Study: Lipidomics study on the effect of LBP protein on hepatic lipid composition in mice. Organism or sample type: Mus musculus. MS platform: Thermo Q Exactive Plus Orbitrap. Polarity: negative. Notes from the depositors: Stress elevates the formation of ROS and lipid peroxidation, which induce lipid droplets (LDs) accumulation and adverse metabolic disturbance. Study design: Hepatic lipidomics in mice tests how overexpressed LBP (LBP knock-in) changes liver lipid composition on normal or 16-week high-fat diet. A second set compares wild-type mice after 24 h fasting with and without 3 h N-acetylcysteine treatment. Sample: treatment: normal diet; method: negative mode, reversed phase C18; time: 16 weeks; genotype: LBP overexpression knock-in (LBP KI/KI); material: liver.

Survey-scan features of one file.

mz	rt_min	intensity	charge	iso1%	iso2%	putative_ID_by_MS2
408.129	0.99	5.1e5	-	-	-
269.086	1.01	2.6e7	1	11	2
333.092	1.01	8.2e6	1	11	-
310.112	1.01	7.7e6	1	13	-
263.039	1.01	1.8e6	-	-	-
236.019	1.01	1.8e6	-	-	-
307.082	1.01	1.4e6	1	11	-
335.059	1.01	1.4e6	1	22	-
211.080	1.01	1.3e6	-	-	-
277.121	1.01	1.3e6	-	-	-
283.101	1.01	1.2e6	-	-	-
220.081	1.01	1.0e6	-	-	-
276.075	1.01	9.9e5	-	-	-
266.087	1.01	8.9e5	-	-	-
225.060	1.01	7.0e5	-	-	-
207.967	1.01	6.5e5	-	-	-
219.013	1.01	6.3e5	-	-	-
666.231	1.01	5.5e5	-	-	-
312.093	1.01	5.3e5	-	-	-
324.128	1.01	5.1e5	-	-	-
323.096	1.01	4.3e5	-	-	-
251.993	1.03	9.1e5	-	-	-
230.063	1.03	6.2e5	-	-	-
443.876	1.03	4.5e5	-	-	-
201.036	1.06	3.3e6	1	8	-
242.174	1.06	4.3e5	-	-	-
215.052	1.06	4.1e5	-	-	-
348.894	1.07	4.0e5	-	-	-
364.867	1.10	4.4e5	-	-	-
453.283	1.12	2.1e6	1	31	4
217.010	1.12	1.0e6	1	8	5
280.906	1.14	5.0e5	-	-	-
451.267	1.17	6.0e5	1	32	-	C25H39O7-
464.274	1.17	5.9e5	1	28	-
420.248	1.17	4.7e5	1	21	-
407.278	1.19	6.2e5	1	32	-
385.221	1.23	4.0e5	1	23	-
293.174	1.25	1.1e6	1	20	-	C17H25O4-
265.146	1.25	6.1e5	1	15	5
666.056	1.32	1.0e6	1	48	18
